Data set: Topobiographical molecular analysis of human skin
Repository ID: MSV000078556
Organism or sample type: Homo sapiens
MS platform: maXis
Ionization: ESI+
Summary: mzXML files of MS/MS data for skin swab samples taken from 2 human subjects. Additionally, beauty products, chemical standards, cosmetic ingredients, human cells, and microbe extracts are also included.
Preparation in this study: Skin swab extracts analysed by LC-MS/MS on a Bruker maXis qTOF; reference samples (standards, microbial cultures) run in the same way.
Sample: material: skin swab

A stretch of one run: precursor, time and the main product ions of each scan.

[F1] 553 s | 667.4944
(157.103 | 0.09)
(173.154 | 0.19)
(184.888 | 0.06)
(241.200 | 0.07)
(245.069 | 0.06)
(249.179 | 0.06)
(269.707 | 0.07)
(270.221 | 0.07)
(298.739 | 0.12)
(307.743 | 0.07)
(311.216 | 0.08)
(560.917 | 0.06)
(655.991 | 0.24)
(656.503 | 0.22)
(656.590 | 0.07)
(657.000 | 0.19)
(658.478 | 0.09)
(664.512 | 0.93)
(665.012 | 1.00)
(665.408 | 0.06)
(665.511 | 0.60)
(667.490 | 0.70)

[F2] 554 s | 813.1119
(115.111 | 0.08)
(116.120 | 0.05)
(117.091 | 0.17)
(173.154 | 0.14)
(231.196 | 0.07)
(233.174 | 0.23)
(234.196 | 0.07)
(291.216 | 0.07)
(370.260 | 0.05)
(371.237 | 0.13)
(485.328 | 0.10)
(559.371 | 0.05)
(589.491 | 0.05)
(797.757 | 0.07)
(801.594 | 0.08)
(803.579 | 0.06)
(809.537 | 0.09)
(809.613 | 1.00)
(810.115 | 0.96)
(810.615 | 0.67)
(810.733 | 0.05)
(811.116 | 0.43)

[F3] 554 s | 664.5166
(115.112 | 0.05)
(117.092 | 0.07)
(173.153 | 0.08)
(174.158 | 0.02)
(175.132 | 0.03)
(227.197 | 0.03)
(231.195 | 0.03)
(233.175 | 0.02)
(269.716 | 0.03)
(270.220 | 0.03)
(327.766 | 0.02)
(366.278 | 0.02)
(373.732 | 0.02)
(655.997 | 0.10)
(656.497 | 0.09)
(657.014 | 0.06)
(658.469 | 0.03)
(658.977 | 0.04)
(659.484 | 0.02)
(661.552 | 0.02)
(661.590 | 0.02)
(664.508 | 1.00)

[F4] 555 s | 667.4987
(115.111 | 0.12)
(117.090 | 0.09)
(173.154 | 0.11)
(174.161 | 0.04)
(231.196 | 0.10)
(291.204 | 0.04)
(298.735 | 0.05)
(311.296 | 0.03)
(327.761 | 0.04)
(371.238 | 0.04)
(427.304 | 0.04)
(447.301 | 0.04)
(655.999 | 0.14)
(656.495 | 0.14)
(657.491 | 0.05)
(658.467 | 0.12)
(659.485 | 0.04)
(664.510 | 1.00)
(665.013 | 0.90)
(665.416 | 0.04)
(665.515 | 0.34)
(667.490 | 0.76)

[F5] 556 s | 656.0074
(115.111 | 0.52)
(173.153 | 1.00)
(175.160 | 0.22)
(223.099 | 0.21)
(231.195 | 0.54)
(241.203 | 0.34)
(269.717 | 0.33)
(270.216 | 0.22)
(281.249 | 0.32)
(298.745 | 0.25)
(309.283 | 0.46)
(327.761 | 0.24)
(330.733 | 0.25)
(347.280 | 0.35)
(385.816 | 0.25)
(405.311 | 0.22)
(443.835 | 0.23)
(444.323 | 0.27)
(477.020 | 0.22)
(482.895 | 0.24)
(543.375 | 0.22)
(653.479 | 0.38)

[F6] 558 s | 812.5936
(115.075 | 0.05)
(115.111 | 0.13)
(117.091 | 0.05)
(157.123 | 0.03)
(173.154 | 0.22)
(175.127 | 0.07)
(231.198 | 0.07)
(233.180 | 0.04)
(289.233 | 0.04)
(298.742 | 0.04)
(299.227 | 0.04)
(299.254 | 0.04)
(311.213 | 0.06)
(405.324 | 0.04)
(561.435 | 0.04)
(801.100 | 0.05)
(808.807 | 0.04)
(809.616 | 1.00)
(810.115 | 0.90)
(810.270 | 0.03)
(810.615 | 0.55)
(812.594 | 0.60)

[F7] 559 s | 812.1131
(115.111 | 0.09)
(117.092 | 0.09)
(142.100 | 0.04)
(173.154 | 0.24)
(174.164 | 0.04)
(175.131 | 0.07)
(203.160 | 0.04)
(231.193 | 0.15)
(233.172 | 0.06)
(307.273 | 0.04)
(327.754 | 0.04)
(369.262 | 0.05)
(503.358 | 0.04)
(561.454 | 0.04)
(592.396 | 0.04)
(669.949 | 0.04)
(708.412 | 0.04)
(801.596 | 0.05)
(809.242 | 0.06)
(809.616 | 1.00)
(809.969 | 0.05)
(810.117 | 0.76)

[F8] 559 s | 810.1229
(99.076 | 0.04)
(115.113 | 0.17)
(117.089 | 0.07)
(159.133 | 0.05)
(171.129 | 0.03)
(173.154 | 0.14)
(174.158 | 0.06)
(175.133 | 0.04)
(176.137 | 0.05)
(185.126 | 0.04)
(231.196 | 0.06)
(232.196 | 0.03)
(233.172 | 0.06)
(272.917 | 0.03)
(289.234 | 0.06)
(337.117 | 0.04)
(801.106 | 0.05)
(802.644 | 0.04)
(805.057 | 0.04)
(808.299 | 0.04)
(808.553 | 0.04)
(810.117 | 1.00)

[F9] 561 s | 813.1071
(115.110 | 0.12)
(117.091 | 0.10)
(173.154 | 0.17)
(174.159 | 0.09)
(175.134 | 0.09)
(185.131 | 0.07)
(221.083 | 0.10)
(231.194 | 0.11)
(234.187 | 0.06)
(289.239 | 0.11)
(371.252 | 0.09)
(414.829 | 0.07)
(427.303 | 0.08)
(482.381 | 0.09)
(589.470 | 0.11)
(808.326 | 0.07)
(809.615 | 0.60)
(810.114 | 1.00)
(810.621 | 0.68)
(811.047 | 0.08)
(811.119 | 0.27)
(813.095 | 0.43)

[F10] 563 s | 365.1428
(117.088 | 0.40)
(142.159 | 0.54)
(151.091 | 0.42)
(155.181 | 0.40)
(166.141 | 0.42)
(228.178 | 0.42)
(237.221 | 0.42)
(243.103 | 1.00)
(250.865 | 0.38)
(281.127 | 0.42)
(319.222 | 0.46)
(324.318 | 0.50)
(343.141 | 0.42)
(348.235 | 0.40)
(362.309 | 0.44)

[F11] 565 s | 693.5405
(99.113 | 0.43)
(116.079 | 0.45)
(117.093 | 0.80)
(173.154 | 0.45)
(203.183 | 0.45)
(231.201 | 0.47)
(239.096 | 0.51)
(269.721 | 0.47)
(284.271 | 0.53)
(290.284 | 0.67)
(298.728 | 0.75)
(341.195 | 0.43)
(362.911 | 0.47)
(405.328 | 0.43)
(463.264 | 0.45)
(676.826 | 0.49)
(686.009 | 0.57)
(690.623 | 0.69)
(691.504 | 1.00)
(691.571 | 0.69)
(691.609 | 0.43)
(691.994 | 0.47)

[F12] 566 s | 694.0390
(97.101 | 0.07)
(117.091 | 0.06)
(173.157 | 0.13)
(175.132 | 0.10)
(231.191 | 0.05)
(255.236 | 0.06)
(269.725 | 0.09)
(283.265 | 0.07)
(654.524 | 0.05)
(685.010 | 0.14)
(685.520 | 0.10)
(686.021 | 0.07)
(687.492 | 0.06)
(688.044 | 0.05)
(690.622 | 0.05)
(690.832 | 0.05)
(691.515 | 0.07)
(691.624 | 0.06)
(691.645 | 0.06)
(692.453 | 0.05)
(692.509 | 0.07)
(694.034 | 1.00)

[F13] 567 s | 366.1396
(142.116 | 0.16)
(252.877 | 0.14)
(303.139 | 0.14)
(351.276 | 0.15)
(366.139 | 1.00)

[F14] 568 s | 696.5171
(115.111 | 0.06)
(117.091 | 0.04)
(173.155 | 0.06)
(175.134 | 0.02)
(231.192 | 0.02)
(232.183 | 0.03)
(233.175 | 0.07)
(299.242 | 0.02)
(327.765 | 0.02)
(685.015 | 0.08)
(685.517 | 0.08)
(686.016 | 0.03)
(687.484 | 0.02)
(687.992 | 0.02)
(693.531 | 1.00)
(693.652 | 0.02)
(694.033 | 0.71)
(694.533 | 0.24)
(696.509 | 0.54)

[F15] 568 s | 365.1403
(145.025 | 0.04)
(151.101 | 0.07)
(285.803 | 0.04)
(365.136 | 1.00)

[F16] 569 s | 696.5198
(115.112 | 0.04)
(117.091 | 0.09)
(173.154 | 0.11)
(174.155 | 0.04)
(175.132 | 0.03)
(214.153 | 0.03)
(231.197 | 0.06)
(233.176 | 0.04)
(298.739 | 0.03)
(328.267 | 0.03)
(447.295 | 0.03)
(685.015 | 0.09)
(685.522 | 0.12)
(686.018 | 0.03)
(687.498 | 0.03)
(693.434 | 0.02)
(693.531 | 1.00)
(693.651 | 0.03)
(693.895 | 0.02)
(694.034 | 0.91)
(694.534 | 0.47)
(696.514 | 0.84)

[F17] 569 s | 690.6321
(115.112 | 0.37)
(117.092 | 0.15)
(173.154 | 1.00)
(174.155 | 0.13)
(175.135 | 0.16)
(212.184 | 0.14)
(231.196 | 0.43)
(232.203 | 0.13)
(233.175 | 0.21)
(250.205 | 0.14)
(255.230 | 0.28)
(269.721 | 0.28)
(270.224 | 0.15)
(289.235 | 0.19)
(298.742 | 0.23)
(309.236 | 0.19)
(330.234 | 0.11)
(347.278 | 0.17)
(356.784 | 0.12)
(405.319 | 0.18)
(685.017 | 0.26)
(685.520 | 0.19)

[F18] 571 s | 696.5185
(115.112 | 0.42)
(117.091 | 0.14)
(173.154 | 0.81)
(175.133 | 0.29)
(185.136 | 0.17)
(214.156 | 0.52)
(231.196 | 0.37)
(233.176 | 0.24)
(243.177 | 0.30)
(269.718 | 0.20)
(270.220 | 0.14)
(272.199 | 0.19)
(289.239 | 0.21)
(298.743 | 0.15)
(327.763 | 0.15)
(347.281 | 0.24)
(685.009 | 0.24)
(687.991 | 0.14)
(693.534 | 0.61)
(694.032 | 0.62)
(694.532 | 0.31)
(696.514 | 1.00)

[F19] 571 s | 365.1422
(107.966 | 0.55)
(129.986 | 0.73)
(131.083 | 0.67)
(151.097 | 1.00)
(189.047 | 0.64)
(243.096 | 0.52)
(339.172 | 0.58)

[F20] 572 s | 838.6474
(115.113 | 0.08)
(117.090 | 0.10)
(141.111 | 0.09)
(173.155 | 0.17)
(231.199 | 0.11)
(233.176 | 0.11)
(250.153 | 0.08)
(436.307 | 0.09)
(445.317 | 0.08)
(587.471 | 0.24)
(615.496 | 0.08)
(678.493 | 0.10)
(680.358 | 0.08)
(734.077 | 0.08)
(800.534 | 0.10)
(830.665 | 0.08)
(835.273 | 0.08)
(835.553 | 0.10)
(835.614 | 0.10)
(836.617 | 0.15)
(836.952 | 0.09)
(838.639 | 1.00)

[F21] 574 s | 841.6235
(117.094 | 0.07)
(164.082 | 0.07)
(173.152 | 0.16)
(174.154 | 0.08)
(175.134 | 0.07)
(231.195 | 0.12)
(247.190 | 0.08)
(251.195 | 0.07)
(276.916 | 0.10)
(328.763 | 0.08)
(349.256 | 0.07)
(398.267 | 0.07)
(403.286 | 0.08)
(475.298 | 0.08)
(551.527 | 0.07)
(587.463 | 0.14)
(793.669 | 0.07)
(838.629 | 0.39)
(838.868 | 0.09)
(839.135 | 1.00)
(839.640 | 0.44)
(841.613 | 0.21)

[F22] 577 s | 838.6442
(115.111 | 0.03)
(117.093 | 0.05)
(173.152 | 0.14)
(174.161 | 0.03)
(204.159 | 0.03)
(231.189 | 0.07)
(233.173 | 0.06)
(249.207 | 0.03)
(289.232 | 0.04)
(336.755 | 0.03)
(337.873 | 0.03)
(359.273 | 0.03)
(369.260 | 0.03)
(445.319 | 0.03)
(690.644 | 0.03)
(819.978 | 0.04)
(830.626 | 0.05)
(836.023 | 0.04)
(836.100 | 0.05)
(836.163 | 0.03)
(836.967 | 0.05)
(838.636 | 1.00)

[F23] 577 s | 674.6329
(124.082 | 0.08)
(141.125 | 0.07)
(213.184 | 0.08)
(219.216 | 0.07)
(225.265 | 0.07)
(232.144 | 0.07)
(255.231 | 0.60)
(256.237 | 0.10)
(281.247 | 0.09)
(283.263 | 1.00)
(284.272 | 0.17)
(309.273 | 0.07)
(316.687 | 0.08)
(361.231 | 0.07)
(385.214 | 0.07)
(416.268 | 0.08)
(621.438 | 0.09)
(634.396 | 0.07)
(657.601 | 0.28)
(672.493 | 0.11)
(672.606 | 0.27)
(674.627 | 0.45)

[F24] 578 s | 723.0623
(105.071 | 0.26)
(118.090 | 0.25)
(157.101 | 0.30)
(173.155 | 0.45)
(235.085 | 0.23)
(270.734 | 0.25)
(277.287 | 0.25)
(334.283 | 0.40)
(403.335 | 0.27)
(453.220 | 0.23)
(579.417 | 0.23)
(666.829 | 0.25)
(667.132 | 0.23)
(705.487 | 0.76)
(706.491 | 0.27)
(714.519 | 0.23)
(719.607 | 0.47)
(720.215 | 0.25)
(720.632 | 0.82)
(720.998 | 0.24)
(721.327 | 1.00)
(721.527 | 0.47)

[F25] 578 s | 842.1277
(107.966 | 0.08)
(115.076 | 0.09)
(115.113 | 0.07)
(117.089 | 0.26)
(173.150 | 0.13)
(175.133 | 0.13)
(214.159 | 0.08)
(226.944 | 0.09)
(231.192 | 0.10)
(233.172 | 0.11)
(394.799 | 0.08)
(627.121 | 0.08)
(671.535 | 0.11)
(715.515 | 0.08)
(832.746 | 0.08)
(838.630 | 1.00)
(838.957 | 0.08)
(839.135 | 0.94)
(839.276 | 0.09)
(839.639 | 0.72)
(840.133 | 0.36)
(840.627 | 0.17)

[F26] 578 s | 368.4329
(141.111 | 0.23)
(315.199 | 0.24)
(325.323 | 0.27)
(355.080 | 0.24)
(366.142 | 1.00)

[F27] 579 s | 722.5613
(115.074 | 0.03)
(115.111 | 0.05)
(117.089 | 0.08)
(117.116 | 0.03)
(141.113 | 0.03)
(173.152 | 0.10)
(233.172 | 0.03)
(281.240 | 0.04)
(283.259 | 0.06)
(403.342 | 0.04)
(415.360 | 0.03)
(553.399 | 0.05)
(685.442 | 0.04)
(706.493 | 0.03)
(714.542 | 0.04)
(716.512 | 0.06)
(718.612 | 0.06)
(719.613 | 0.17)
(719.864 | 0.08)
(720.530 | 0.04)
(720.631 | 0.10)
(722.553 | 1.00)

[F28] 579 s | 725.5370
(115.110 | 0.17)
(117.092 | 0.11)
(173.151 | 0.21)
(231.196 | 0.10)
(272.195 | 0.11)
(298.730 | 0.10)
(310.711 | 0.09)
(327.759 | 0.15)
(347.282 | 0.12)
(429.288 | 0.12)
(487.340 | 0.10)
(685.436 | 0.17)
(686.424 | 0.12)
(699.986 | 0.09)
(714.033 | 0.21)
(714.545 | 0.13)
(715.037 | 0.16)
(722.466 | 0.13)
(722.556 | 1.00)
(723.056 | 1.00)
(723.547 | 0.36)
(725.529 | 0.82)

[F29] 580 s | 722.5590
(115.112 | 0.04)
(117.092 | 0.11)
(157.125 | 0.04)
(173.153 | 0.11)
(174.155 | 0.05)
(283.260 | 0.05)
(284.271 | 0.05)
(404.341 | 0.04)
(579.358 | 0.04)
(685.433 | 0.07)
(705.500 | 0.05)
(706.511 | 0.04)
(714.031 | 0.08)
(714.546 | 0.05)
(717.515 | 0.04)
(718.610 | 0.08)
(719.549 | 0.04)
(719.623 | 0.11)
(719.850 | 0.04)
(720.202 | 0.05)
(720.615 | 0.08)
(722.550 | 1.00)

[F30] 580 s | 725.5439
(115.111 | 0.09)
(173.153 | 0.12)
(174.162 | 0.08)
(183.216 | 0.06)
(233.172 | 0.08)
(290.240 | 0.09)
(343.262 | 0.05)
(427.303 | 0.06)
(685.438 | 0.06)
(705.491 | 0.11)
(706.489 | 0.08)
(707.518 | 0.05)
(709.529 | 0.06)
(714.035 | 0.08)
(714.543 | 0.15)
(715.029 | 0.07)
(721.317 | 0.05)
(722.552 | 1.00)
(723.055 | 0.92)
(723.293 | 0.05)
(723.450 | 0.05)
(723.556 | 0.39)

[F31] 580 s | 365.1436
(150.089 | 1.00)
(152.027 | 0.96)
(171.139 | 1.00)
(240.898 | 0.91)
(347.307 | 0.91)
(358.828 | 0.83)

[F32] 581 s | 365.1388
(98.957 | 0.04)
(133.085 | 0.04)
(149.024 | 0.04)
(184.891 | 0.04)
(212.147 | 0.03)
(243.100 | 0.03)
(253.193 | 0.04)
(365.137 | 1.00)

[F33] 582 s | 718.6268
(107.086 | 0.25)
(115.113 | 0.42)
(117.092 | 0.29)
(173.154 | 0.57)
(175.133 | 0.58)
(177.088 | 0.23)
(231.194 | 0.73)
(233.175 | 0.42)
(243.177 | 0.29)
(255.233 | 0.20)
(269.720 | 1.00)
(270.230 | 0.24)
(273.197 | 0.21)
(283.260 | 0.65)
(298.737 | 0.29)
(327.758 | 0.45)
(347.285 | 0.27)
(356.780 | 0.43)
(405.320 | 0.21)
(714.035 | 0.28)
(715.531 | 0.20)
(716.520 | 0.23)

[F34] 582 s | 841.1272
(99.080 | 0.04)
(115.074 | 0.04)
(115.113 | 0.08)
(117.092 | 0.16)
(147.118 | 0.04)
(173.155 | 0.22)
(174.155 | 0.06)
(175.131 | 0.07)
(185.134 | 0.06)
(231.194 | 0.08)
(232.212 | 0.04)
(233.173 | 0.06)
(289.241 | 0.05)
(830.602 | 0.08)
(837.642 | 0.04)
(838.283 | 0.06)
(838.637 | 0.91)
(838.952 | 0.07)
(839.138 | 1.00)
(839.368 | 0.04)
(839.427 | 0.05)
(839.512 | 0.04)

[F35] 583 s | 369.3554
(112.087 | 0.22)
(119.088 | 0.26)
(135.120 | 0.21)
(141.110 | 0.24)
(147.119 | 0.21)
(148.120 | 0.24)
(157.081 | 0.21)
(161.132 | 0.27)
(165.165 | 0.24)
(173.132 | 0.23)
(175.145 | 0.23)
(189.163 | 0.32)
(229.199 | 0.22)
(243.207 | 0.40)
(277.111 | 0.25)
(287.271 | 0.29)
(300.277 | 0.23)
(305.130 | 0.22)
(315.200 | 0.25)
(324.327 | 0.32)
(344.184 | 0.23)
(369.355 | 1.00)

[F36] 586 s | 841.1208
(99.080 | 0.07)
(115.110 | 0.15)
(117.089 | 0.11)
(141.103 | 0.06)
(173.152 | 0.27)
(175.136 | 0.13)
(185.123 | 0.06)
(231.197 | 0.13)
(233.174 | 0.09)
(270.241 | 0.07)
(283.254 | 0.06)
(299.120 | 0.06)
(311.241 | 0.08)
(349.257 | 0.06)
(424.329 | 0.07)
(500.391 | 0.06)
(598.440 | 0.08)
(838.176 | 0.07)
(838.632 | 0.91)
(839.040 | 0.07)
(839.131 | 1.00)
(841.117 | 0.54)

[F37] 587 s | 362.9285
(105.034 | 0.70)
(106.041 | 0.17)
(107.966 | 0.14)
(149.128 | 0.14)
(158.042 | 0.16)
(158.969 | 0.19)
(163.076 | 1.00)
(164.078 | 0.31)
(165.079 | 0.14)
(192.946 | 0.10)
(226.947 | 0.23)
(279.204 | 0.15)
(307.148 | 0.13)
(343.153 | 0.15)
(344.163 | 0.16)
(347.271 | 0.13)
(347.327 | 0.15)

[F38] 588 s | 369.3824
(107.082 | 0.17)
(133.103 | 0.18)
(147.117 | 0.12)
(154.978 | 0.21)
(161.128 | 0.13)
(233.039 | 0.18)
(252.879 | 0.15)
(294.084 | 0.17)
(324.330 | 0.32)
(325.325 | 0.16)
(330.879 | 0.21)
(365.978 | 0.17)
(367.150 | 0.12)
(369.383 | 1.00)
